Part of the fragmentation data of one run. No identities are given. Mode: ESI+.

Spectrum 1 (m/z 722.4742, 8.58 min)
# mz,Intensity
722.4679,9999
551.4916,3298
195.0029,3015
720.4721,2346
577.5197,2169
580.5206,2152
603.2690,1869
185.9826,1781
626.5256,1764
203.1010,1693
184.0731,1570
353.1657,1482
421.2723,1482
549.4893,1482
719.7151,1446
424.2519,1376
227.1302,1340
336.2900,1340

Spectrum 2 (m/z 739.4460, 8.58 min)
# mz,Intensity
739.4500,9999
597.4850,3005
198.9706,2612
552.3140,1964
212.1374,1722
611.0516,1601
555.4361,1510
438.1812,1405
263.2308,1268
736.5087,1238
393.2054,1208
550.4903,1193
702.5448,1178
412.2920,1148
574.9961,1133
298.9813,1117
737.0289,1042
536.1734,1027

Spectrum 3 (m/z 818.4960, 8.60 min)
# mz,Intensity
523.4705,9999
524.4731,2451
299.2595,1507
631.5661,809
722.4653,694
639.5257,533
525.4768,487
785.5380,478
300.2601,469
636.4656,469
801.5023,469
632.5991,455
234.9768,450
501.2542,450
563.5439,450
207.2139,446
255.9458,409

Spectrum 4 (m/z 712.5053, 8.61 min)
# mz,Intensity
523.4725,9999
524.4711,2575
575.4999,1625
299.2583,1349
525.4796,788
398.3820,763
256.9449,739
516.2007,731
435.3008,715
659.4478,715
239.2326,707
413.2635,707
305.1850,690
682.4749,682
277.2049,674
347.3287,666
521.4502,666
709.3882,658

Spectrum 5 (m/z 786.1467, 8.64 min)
# mz,Intensity
184.0718,9999
786.1467,9113
185.0762,1246
195.0048,1241
359.0284,1063
361.0419,988
420.0487,789
722.4634,784
225.0598,677
346.9594,666
592.5333,661
418.0378,650
432.0671,644
326.9682,591
270.1118,548
783.5684,526
417.0439,473
473.1934,467

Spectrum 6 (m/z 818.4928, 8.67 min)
# mz,Intensity
523.4696,9999
524.4731,4323
299.2554,1167
254.1374,1085
525.4917,903
631.5681,903
184.0721,815
526.4780,757
207.2058,721
227.1296,674
697.4404,651
722.4625,651
632.5576,639
575.5016,592
185.0737,586
724.4625,545
364.3044,510
693.3830,504

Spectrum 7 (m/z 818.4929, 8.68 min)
# mz,Intensity
523.4716,9999
524.4729,3462
631.5618,1257
525.4748,1095
184.0767,1019
723.4638,658
447.6769,642
189.1620,593
261.2238,588
801.4879,545
225.0943,539
268.2626,539
593.3674,539
207.2030,523
537.4893,502
526.4751,458
182.9984,448
648.9622,448

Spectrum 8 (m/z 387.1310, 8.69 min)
# mz,Intensity
299.0600,9999
225.0402,3554
283.0285,2817
300.0553,2357
281.0517,1908
248.9822,1571
284.0349,1471
300.0882,1446
301.0556,1322
299.1178,1147
282.0488,1084
212.9559,1035
265.0236,1010
213.9539,972
183.1134,898
229.0014,835
267.0016,835
267.0170,835

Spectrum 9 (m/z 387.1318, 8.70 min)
# mz,Intensity
299.0609,9999
281.0512,3767
300.0644,1905
283.0337,1633
266.9960,1269
282.0473,1128
301.0598,882
284.0348,500
265.0172,484
225.0428,476

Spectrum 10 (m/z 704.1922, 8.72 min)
# mz,Intensity
355.0682,9999
299.0613,5995
223.0636,4172
225.0419,3542
429.0861,2749
359.0253,2612
356.0689,2257
285.0086,2182
357.0676,1476
341.0176,1410
300.0595,1407
281.0511,1373
430.0887,1344
301.0586,994
224.0668,878
360.0291,782
549.4909,761
227.0241,740

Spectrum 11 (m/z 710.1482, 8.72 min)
# mz,Intensity
710.1453,9999
523.4717,3396
357.0626,2596
355.0798,1321
524.4828,1027
358.0703,1015
299.0611,958
225.0696,774
301.0571,766
225.0402,755
302.0548,747
433.0948,736
299.2599,724
361.0323,566
708.4562,566
223.0568,540
707.1629,521
431.0889,506

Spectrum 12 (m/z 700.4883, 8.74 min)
# mz,Intensity
355.0695,9999
299.0620,6718
537.4859,5942
559.4672,5888
545.4541,3354
359.0254,3310
523.4821,3257
429.0878,3225
560.4683,3042
525.4778,3020
657.4464,2966
223.0645,2622
524.4754,2470
509.4529,2286
225.0427,1985
297.0820,1953
546.4637,1813
194.9982,1758

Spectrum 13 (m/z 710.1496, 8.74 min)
# mz,Intensity
710.1473,9999
523.4713,8564
301.0582,1683
524.4839,1609
357.0675,1405
358.0669,1226
535.4875,1226
299.0569,1054
537.4816,912
266.9936,875
708.4677,851
702.4174,807
286.0062,764
571.4902,752
431.0926,665
227.1780,659
223.0630,641
360.0265,635

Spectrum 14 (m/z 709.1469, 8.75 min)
# mz,Intensity
709.1467,9999
523.4724,8852
299.2646,3408
225.0413,2668
706.6337,2527
211.0332,2423
299.1209,2320
524.4692,2300
524.5012,2156
355.0633,2074
385.3166,2074
589.5095,2012
239.0956,1930
313.2722,1827
537.4994,1806
185.0934,1786
225.2289,1745
535.1547,1725

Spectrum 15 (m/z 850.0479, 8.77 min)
# mz,Intensity
808.0026,9999
299.2549,2817
808.9968,1328
722.4751,765
502.3308,576
523.4820,533
300.2550,513
847.5413,450

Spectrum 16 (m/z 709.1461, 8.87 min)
# mz,Intensity
523.4656,9999
709.1490,7133
299.2593,3103
359.0634,1859
592.5386,1520
299.0739,1507
613.4902,1332
225.0742,1319
359.0241,1268
344.9720,1206
524.4829,1118
564.5017,1118
303.0691,1080
377.3056,1080
411.3245,1017
355.0694,1005
357.0765,992
351.9543,980

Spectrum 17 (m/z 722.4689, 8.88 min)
# mz,Intensity
722.4690,9999
578.5129,2815
579.5252,1452
601.5170,1373
549.4824,1269
612.2075,1269
234.2377,1155
606.5595,1007
719.4940,984
447.1106,972
575.5032,972
551.4877,961
281.1676,938
690.6194,938
311.3094,915
185.1358,904
301.2959,892
607.1474,858

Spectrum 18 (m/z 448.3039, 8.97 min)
# mz,Intensity
291.0756,9999
248.0288,6435
249.0625,4118
193.0953,3896
231.0575,3217
266.0476,3181
299.2698,3032
292.0788,2812
284.0515,2187
206.0139,2041
431.3317,1820
251.0703,1672
431.4266,1636
446.4570,1599
363.2149,1544
184.0360,1434
273.0622,1416
322.1543,1341

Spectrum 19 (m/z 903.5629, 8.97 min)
# mz,Intensity
306.0355,9999
903.5688,8759
860.5270,5039
349.0701,4646
780.5618,4521
309.0872,2339
268.2620,2307
184.0666,1742
852.4474,1554
579.0414,1522
426.9166,1476
861.5045,1476
457.1461,1460
287.0539,1412
217.1126,1318
622.2341,1302
901.7106,1302
367.2186,1288

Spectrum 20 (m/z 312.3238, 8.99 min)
# mz,Intensity
312.3262,9999
230.8581,1496
228.2270,1462
255.1115,1445
270.1128,1394
268.1977,1105
189.1116,1088

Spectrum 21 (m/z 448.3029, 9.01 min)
# mz,Intensity
248.0340,9999
291.0733,9911
284.0540,7245
193.0969,6030
266.0391,5649
168.0637,5473
249.0617,3513
299.2518,3484
327.0891,3000
206.0221,2971
300.2563,1830
273.0621,1786
184.0345,1756
285.0547,1727
238.1888,1566
327.2898,1566
393.3498,1551
230.0193,1522

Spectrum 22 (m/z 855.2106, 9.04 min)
# mz,Intensity
355.0733,9999
415.0391,8905
475.0023,6542
416.0378,6367
359.0255,6284
223.0610,3847
476.0046,3803
489.0532,3545
360.0264,3257
417.0331,2925
371.0990,2854
419.9941,2839
285.0039,2766
326.9678,2722
357.0721,2536
341.0124,2319
301.0592,2204
418.0327,2190

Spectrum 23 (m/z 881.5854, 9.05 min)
# mz,Intensity
291.0747,9999
309.0841,8129
248.0292,6806
284.0508,4699
193.0947,4687
327.0945,4343
249.0610,3745
206.0192,2881
231.0509,2646
266.0392,2165
310.0813,1481
273.0624,1438
291.2170,1289
184.0368,1080
305.9755,956
195.0057,864
878.7767,820
524.4653,778

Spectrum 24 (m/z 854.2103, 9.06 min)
# mz,Intensity
415.0374,9999
359.0298,8671
808.0027,8485
808.9999,5947
360.0256,4751
418.9985,4194
355.0648,3994
475.0029,3938
489.0565,3508
299.0600,3166
851.7654,3095
341.0210,2995
356.0784,2954
297.0820,2895
416.0374,2895
361.0276,2724
429.0813,2624
419.9998,2510

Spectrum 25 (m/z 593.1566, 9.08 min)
# mz,Intensity
285.0085,9999
355.0696,6474
299.0593,4482
266.9994,3979
356.0693,3205
239.0936,3049
400.9783,2905
418.9883,2780
286.0079,2307
281.0511,1808
303.0209,1747
344.9778,1428
419.9890,1423
268.9787,1412
357.0684,1378
221.0803,1323
225.0405,1128
300.0619,1093

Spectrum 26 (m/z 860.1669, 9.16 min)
# mz,Intensity
860.1658,9999
360.0281,1482
357.0639,1236
223.0584,1141
722.4642,932
268.9789,806
299.0717,758
356.0642,716
343.0161,687
587.5571,645
271.0428,627
362.0294,627
486.2472,609
415.0359,579
300.0660,567
201.1627,549
361.0182,520
358.0464,514

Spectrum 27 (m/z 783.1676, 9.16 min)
# mz,Intensity
184.0720,9999
783.1700,2514
356.0695,1687
195.0058,947
591.5406,707
225.0577,633
299.0644,588
357.0725,570
355.0778,507
722.4614,492
432.0877,440
259.0590,429
597.5109,418
502.3169,407

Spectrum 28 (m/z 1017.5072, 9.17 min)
# mz,Intensity
412.9762,9999
413.9886,3654
430.9889,2724
981.4850,2059
396.9491,1993
537.4879,1976
551.5092,1810
591.4973,1777
410.9845,1727
279.1598,1711
225.9192,1628
1014.1219,1611
283.2555,1594
364.9536,1545
525.3448,1545
481.1740,1528
329.9414,1511
245.9174,1495

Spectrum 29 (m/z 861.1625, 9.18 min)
# mz,Intensity
859.1676,9999
861.1614,5566
559.4722,1570
537.4855,1228
657.4523,1025
361.0418,988
858.5294,895
343.0107,877
260.9356,831
184.0746,812
740.4662,785
623.4324,776
294.0392,767
858.7282,767
492.3831,729
361.2984,720
726.4417,720
401.1884,702

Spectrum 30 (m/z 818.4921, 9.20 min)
# mz,Intensity
523.4736,9999
184.0734,2617
537.4808,2411
631.5790,1210
576.5020,1171
524.4750,1142
723.4670,1083
198.9714,994
315.2136,974
689.5977,974
692.4148,974
734.4327,945
244.1308,876
427.2370,876
779.3653,866
506.1224,837
321.2333,827
759.3592,807

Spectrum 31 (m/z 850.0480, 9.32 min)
# mz,Intensity
808.0059,9999
809.0086,3979
846.6360,1093
523.4751,1088
848.1183,707
847.5436,514
184.0745,503
299.2547,503
793.1969,498
792.4963,468
439.1187,463
736.4736,447
847.1273,447
563.4528,442
395.3658,437
502.1234,417
595.5032,412

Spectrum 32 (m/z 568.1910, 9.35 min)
# mz,Intensity
299.0625,9999
237.0788,7431
355.0696,6664
281.0491,4938
225.0433,4570
285.0087,3535
223.0646,3127
300.0604,2712
266.9993,2510
415.0375,2218
238.0802,2009
359.0274,1891
356.0702,1742
310.3085,1542
344.9771,1526
357.0698,1514
282.2783,1498
341.0169,1432

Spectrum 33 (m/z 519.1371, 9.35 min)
# mz,Intensity
299.0616,9999
326.9635,2159
341.0172,2093
300.0610,2004
359.0273,1960
301.0648,1716
225.0396,1694
516.4717,1196
283.0348,1141
223.0299,1130
302.0543,1074
281.0513,1063
327.9735,997
227.0479,964
342.0071,952
415.0482,952
344.9825,864
484.3638,831

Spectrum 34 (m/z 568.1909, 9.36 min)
# mz,Intensity
299.0617,9999
237.0769,7280
355.0672,4697
266.9962,2744
281.0519,2632
282.2744,2614
285.0086,2539
223.0624,2264
238.0782,2080
300.0626,1971
310.3090,1778
359.0283,1714
224.0633,1560
357.0715,1228
225.0444,1180
207.0338,1066
344.9789,1031
341.0087,931

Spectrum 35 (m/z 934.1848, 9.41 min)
# mz,Intensity
934.1796,9999
355.0659,4643
299.0560,3321
795.5500,3205
300.0664,2840
393.0065,2801
418.9970,2534
450.1573,2534
523.4679,2437
874.5500,2322
429.0842,2188
493.0632,2130
306.0322,2072
577.2747,2016
875.5482,1880
372.1091,1842
419.9926,1842
600.2473,1766

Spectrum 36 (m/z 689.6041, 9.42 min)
# mz,Intensity
537.4873,9999
551.5038,6181
538.4891,2668
552.5076,1330
549.4872,749
689.6058,708
299.2613,557

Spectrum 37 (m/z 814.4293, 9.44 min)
# mz,Intensity
184.0728,9999
753.3755,1918
185.0717,1831
442.2307,1714
523.4784,1665
313.2727,1470
243.9286,1158
351.2298,1139
242.9239,1061
456.2419,1012
706.5456,993
259.9379,944
199.0869,915
260.9447,915
229.0949,906
689.5151,867
501.1293,857
335.2679,847

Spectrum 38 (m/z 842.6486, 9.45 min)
# mz,Intensity
842.6492,9999
728.5309,2480
184.0737,1976
281.0970,1605
473.1094,1592
575.4977,1565
377.0774,1499
565.0731,1485
281.8919,1459
594.9459,1406
223.0737,1339
288.2013,1286
356.0723,1286
423.1789,1286
559.1807,1247
231.1573,1207
622.2281,1194
355.0638,1167

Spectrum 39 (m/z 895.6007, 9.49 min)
# mz,Intensity
291.0746,9999
327.0955,6762
309.0848,4958
266.0435,4724
249.0628,4516
193.0972,3933
284.0548,3447
273.0638,3188
184.0359,2544
248.0341,2414
206.0204,1328
328.0915,1086
231.0513,1074
310.0876,904
524.4733,835
292.0745,807
736.4956,646
255.0520,610

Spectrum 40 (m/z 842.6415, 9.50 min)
# mz,Intensity
842.6487,9999
587.5553,1529
840.6638,1294
576.4922,1219
242.9262,1144
524.4714,1091
349.1899,1069
536.4313,1059
594.5373,984
589.6282,973
839.6611,973
246.9022,941
198.9766,898
702.6335,887
577.4929,856
307.1773,845
617.3903,845
757.4948,834

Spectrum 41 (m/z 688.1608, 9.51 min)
# mz,Intensity
537.4879,9999
551.5043,8315
415.0376,1487
400.9810,1405
575.4973,1240
419.0067,1210
299.0645,1071
419.9960,989
268.2654,723
549.4995,678
225.0398,633
576.5007,633
282.0478,614
187.1466,592
286.0107,584
359.0249,539
299.2552,528
589.5242,509

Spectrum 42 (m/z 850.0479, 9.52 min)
# mz,Intensity
807.9999,9999
355.0720,1638
808.9991,1365
299.0619,897
225.0420,549
359.0272,512
223.0591,485
846.6460,474
184.0705,471
577.5215,462
356.0684,446
429.0892,443
578.5125,435
286.0073,418
736.5109,404

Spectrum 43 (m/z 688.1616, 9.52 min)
# mz,Intensity
551.5042,9999
537.4868,8817
418.9945,2103
549.4790,1445
575.5045,1120
589.5213,1078
416.0365,738
376.2778,685
490.0522,677
355.0679,669
299.2635,646
475.0007,627
420.0022,619
299.0577,593
576.5037,570
268.2594,558
359.0426,528
392.2455,516

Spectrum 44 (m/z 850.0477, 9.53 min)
# mz,Intensity
808.0028,9999
355.0692,4221
299.0599,1249
809.0104,1154
223.0669,748
356.0686,683
371.1005,559
359.0223,541
846.6367,521
429.0876,500
847.6586,439

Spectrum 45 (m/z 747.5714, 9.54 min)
# mz,Intensity
747.5764,9999
603.5325,5126
605.5520,3423
604.5360,3386
223.0645,1626
575.5068,1583
576.5156,1293
637.4514,934
577.5339,892
745.4789,856
744.6606,819
635.4408,813
284.2738,777
745.5673,734
745.6312,716
633.4413,710
632.5629,674
563.5162,668

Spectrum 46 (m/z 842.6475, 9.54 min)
# mz,Intensity
842.6518,9999
840.6243,2048
299.2604,1295
549.1255,1181
318.0037,1066
748.3311,1055
281.1085,1045
181.9985,1024
524.4773,1024
310.2829,972
648.3919,961
839.7421,951
498.3370,940
185.0882,888
568.1781,888
369.2399,878
554.1230,878
434.1317,857

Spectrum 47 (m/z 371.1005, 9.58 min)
# mz,Intensity
285.0074,9999
266.9980,6074
299.0609,4753
268.9815,3925
281.0525,3042
300.0626,2861
286.0085,2585
265.0186,2148
341.0125,1226
270.9784,1216
269.9708,989
268.0005,979
178.9616,970
368.9654,827
283.0297,817
358.9074,808
225.0395,732
344.9787,723

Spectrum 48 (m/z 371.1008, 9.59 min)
# mz,Intensity
285.0111,9999
266.9971,4599
299.0590,4199
268.9784,3332
304.0218,2519
287.0077,1974
286.0058,1880
244.1875,1614
278.0510,1600
270.9560,1346
286.0525,1293
225.0475,1240
230.9769,1240
281.0526,1240
207.0414,1200
303.0254,1120
369.3339,1067
300.0529,1013

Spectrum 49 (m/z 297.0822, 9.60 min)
# mz,Intensity
283.0287,9999
267.0002,7206
281.0523,6840
265.0174,5776
284.0287,3857
225.0442,2993
285.0251,2153
268.9799,1538
282.0499,1515
268.0034,1266
207.0302,1219
227.0436,1219
254.2877,1148
228.9981,1136
257.1947,1006
227.0149,994
279.1681,935
266.0072,923

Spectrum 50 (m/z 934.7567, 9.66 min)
# mz,Intensity
283.2618,9999
309.2758,7787
284.2680,3820
932.6715,2688
310.3089,1970
527.2933,1659
584.3776,1555
311.3228,1339
528.3067,1279
934.7645,1254
787.5176,1201
565.5697,1193
636.4846,1124
415.1805,1089
693.3895,1037
933.2146,994
619.2922,985
366.3646,942

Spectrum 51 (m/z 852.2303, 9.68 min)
# mz,Intensity
355.0691,9999
299.0606,6064
429.0872,4853
223.0634,4846
356.0699,3838
359.0275,3034
807.9971,2944
371.0993,2257
225.0428,2023
281.0502,1793
285.0064,1697
357.0672,1582
300.0613,1371
431.0860,1219
430.0930,1143
341.0181,1013
360.0307,929
809.0051,898

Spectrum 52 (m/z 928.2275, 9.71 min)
# mz,Intensity
355.0707,9999
359.0309,9765
415.0361,7651
357.0475,6982
924.0172,5483
416.0354,3842
225.0409,3103
356.0704,2722
417.0379,2539
341.0173,2431
429.0861,2344
299.0627,2214
431.0833,2085
360.0283,1883
344.9805,1748
281.0527,1722
474.9960,1692
371.1024,1660

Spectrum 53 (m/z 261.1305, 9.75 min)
# mz,Intensity
261.1340,9999
201.1134,2262
198.0556,1805
192.8723,1587
178.1207,1329
177.1140,1131

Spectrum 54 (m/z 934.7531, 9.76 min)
# mz,Intensity
309.2788,9999
283.2617,8319
310.2789,3728
933.2026,1256
284.2687,1204
932.6786,856
523.4839,632
353.3082,589
235.1055,473
931.1849,469
931.4665,456
311.2909,452
672.4194,434
527.1395,430
836.2850,430
632.4948,404

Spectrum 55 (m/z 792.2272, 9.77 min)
# mz,Intensity
355.0740,9999
359.0259,7724
523.4775,5966
299.0611,5414
603.5326,4091
524.4797,3676
551.4929,3437
431.0755,3183
429.0935,3110
356.0727,2990
357.0692,2649
617.5599,2558
341.0203,2247
605.5551,2158
732.6466,2024
415.0273,1994
301.0591,1800
218.0576,1666

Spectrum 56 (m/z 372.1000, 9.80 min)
# mz,Intensity
285.0106,9999
299.0610,6010
268.9772,4668
287.0116,3889
281.0518,3759
267.0082,3242
286.0019,3095
282.0493,2673
300.0581,2091
270.9703,1361
330.3042,1361
232.1737,1329
355.0757,1329
269.9916,1070
357.0355,1037
281.1426,1005
301.0583,1005
250.9910,956

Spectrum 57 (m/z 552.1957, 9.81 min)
# mz,Intensity
299.0603,9999
355.0704,6801
285.0094,5434
225.0407,5214
223.0611,2956
281.0484,2287
239.0927,1734
300.0694,1706
356.0714,1628
359.0276,1499
227.0173,1352
357.0685,1251
226.0419,1245
360.0266,1200
269.9774,901
266.9987,884
268.0003,867
301.0641,760

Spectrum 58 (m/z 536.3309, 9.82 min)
# mz,Intensity
365.1652,9999
282.2779,7675
309.1064,6396
253.0390,5766
310.1068,3178
366.1763,2863
355.0691,1754
383.1740,1636
209.1080,1359
357.0740,1306
412.8076,1240
534.5642,1161
223.0612,1108
225.0704,1108
534.4957,1055
234.9635,1042
255.0426,1042
367.1801,1016

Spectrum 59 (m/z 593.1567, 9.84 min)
# mz,Intensity
285.0098,9999
299.0611,7304
310.3093,7294
239.0959,7157
281.0517,6664
355.0666,6166
266.9952,4419
356.0742,3230
418.9995,2472
303.0219,2464
300.0592,2140
268.9749,2020
590.5581,1734
286.0057,1688
401.9778,1688
357.0607,1675
225.0424,1575
400.9846,1555

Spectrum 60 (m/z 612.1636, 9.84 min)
# mz,Intensity
355.0688,9999
299.0614,9076
225.0419,4599
223.0638,4223
285.0065,3474
356.0688,3276
281.0521,2873
300.0627,2588
357.0650,2389
266.9964,1811
224.0629,1457
301.0598,1261
418.9977,1207
373.0867,1057
207.0343,947
283.0352,890
226.0437,822
303.0184,822

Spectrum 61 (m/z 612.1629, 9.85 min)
# mz,Intensity
299.0609,9999
355.0677,8647
223.0639,5942
225.0421,5302
356.0710,3423
281.0497,2798
285.0083,2477
300.0618,2391
357.0684,2157
224.0628,1907
301.0611,1495
303.0229,806
373.0779,757
266.9980,745
283.0445,738
226.0479,689
207.0315,655
282.0522,655

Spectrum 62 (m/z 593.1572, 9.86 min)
# mz,Intensity
310.3108,9999
299.0616,6796
355.0695,5229
285.0144,4431
239.0962,4362
266.9985,2934
286.0093,2614
300.0659,2433
281.0529,2403
225.0393,2364
400.9793,2258
418.9969,2230
356.0674,2210
308.3006,1998
336.3257,1930
401.9982,1448
344.9748,1438
365.3622,1274

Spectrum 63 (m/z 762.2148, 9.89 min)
# mz,Intensity
355.0690,9999
184.0738,5942
299.0586,5595
575.5001,4038
359.0273,3337
591.5174,3254
285.0035,3061
356.0683,2981
400.9802,2939
357.0654,2666
415.0389,2350
341.0144,2126
418.9861,2075
429.0833,2035
577.5277,2035
300.0640,2024
591.5502,1902
491.0460,1852

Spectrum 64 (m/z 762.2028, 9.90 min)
# mz,Intensity
355.0666,9999
400.9843,5405
591.5338,3615
575.4961,3596
356.0684,3137
184.0733,3017
359.0268,2846
415.0407,2646
299.0578,2597
265.2527,2457
418.9894,2247
223.0643,2237
300.0564,1938
281.0475,1867
268.9850,1778
577.5092,1748
357.0653,1738
239.0959,1708

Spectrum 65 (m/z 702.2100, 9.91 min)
# mz,Intensity
563.5004,9999
699.4508,8070
551.5049,7201
700.4577,6728
299.0579,5424
355.0684,5229
564.5089,3730
356.0653,2739
359.0269,2480
195.0028,1940
429.0913,1804
699.5496,1725
225.0574,1669
430.0926,1669
223.0577,1623
603.5336,1589
341.0159,1511
285.0077,1443

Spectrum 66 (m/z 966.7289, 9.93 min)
# mz,Intensity
966.7293,9999
309.2774,4154
310.2796,3780
311.2873,1898
260.2091,532
216.1572,484
228.1387,484
551.4250,484
963.7908,479
442.3521,465
341.3113,455
292.2694,450
962.7267,446
772.1024,436
861.7001,427
743.6348,412
564.5095,402
676.2827,402

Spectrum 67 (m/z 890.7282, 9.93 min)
# mz,Intensity
283.2626,9999
309.2758,9525
310.2827,2893
284.2683,2092
563.5043,1146
325.2672,806
890.7253,679
311.2851,666
309.3287,580
283.9969,480
317.9124,471
377.1891,453
589.4746,453
591.2700,448
441.2303,444
576.0659,444
195.0089,426
317.1997,426

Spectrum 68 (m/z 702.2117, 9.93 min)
# mz,Intensity
563.5060,9999
551.4985,7001
700.4451,4028
299.0572,3589
355.0686,3357
603.5345,2658
699.4551,2425
195.0032,2193
341.0185,2068
564.5121,2041
589.5210,2023
359.0220,2005
223.0592,1549
698.4386,1450
283.0456,1442
699.5566,1351
429.0830,1218
233.2215,967

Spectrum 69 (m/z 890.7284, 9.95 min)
# mz,Intensity
309.2776,9999
283.2634,8300
310.2840,1881
284.2645,1354
890.7210,657
563.5114,440
575.4973,435

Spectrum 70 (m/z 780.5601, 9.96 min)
# mz,Intensity
591.5392,9999
693.9895,6430
592.5226,2820
694.9924,2291
780.5532,2129
374.2047,2041
605.5630,1968
285.2135,1806
736.0451,1806
718.4824,1777
357.0646,1688
371.0943,1512
589.5215,1468
737.5253,1468
184.0699,1410
356.0797,1410
475.9887,1410
397.3386,1351

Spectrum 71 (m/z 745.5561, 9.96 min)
# mz,Intensity
745.5563,9999
603.5264,2514
605.5392,1423
606.5613,1401
563.5125,1074
604.5516,1063
575.5075,797
635.4537,709
635.5148,642
169.1104,637
460.9535,626
418.9990,615
266.2586,592
355.2129,570
259.0866,565
534.9640,554
169.0828,548
230.0483,548

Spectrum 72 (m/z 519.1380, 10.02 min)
# mz,Intensity
299.0627,9999
344.9747,3227
281.0489,3181
300.0631,2213
326.9667,1625
301.0624,1200
345.9738,1166
225.0413,915
359.0289,699
265.0184,641
328.9610,579
239.0966,565
346.9762,559
284.0268,553
282.0504,550
285.0119,539
283.0414,493
360.0258,456

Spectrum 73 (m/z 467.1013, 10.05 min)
# mz,Intensity
467.1000,9999
344.0212,1922
343.0139,1706
361.0258,1575
362.0334,1367
363.0319,1085
284.0373,986
360.0207,953
464.2290,878
345.0164,845
465.4178,704
231.0130,688
255.0603,646
282.0427,638
464.4815,605
269.0007,580
344.9984,572
299.1120,539

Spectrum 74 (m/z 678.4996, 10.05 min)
# mz,Intensity
537.4885,9999
523.4728,6376
453.2151,5468
552.3293,4824
565.3380,4545
551.3249,4436
439.2066,3430
578.5189,2558
280.2617,2473
577.5195,2448
566.3613,2157
327.0733,2060
524.4694,2060
662.6451,1806
231.1693,1709
251.0466,1625
538.4916,1600
385.3008,1564

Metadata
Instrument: maXis
Sample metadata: method: C18 reversed phase, ESI, maXis Q-TOF; run type: blank
Project: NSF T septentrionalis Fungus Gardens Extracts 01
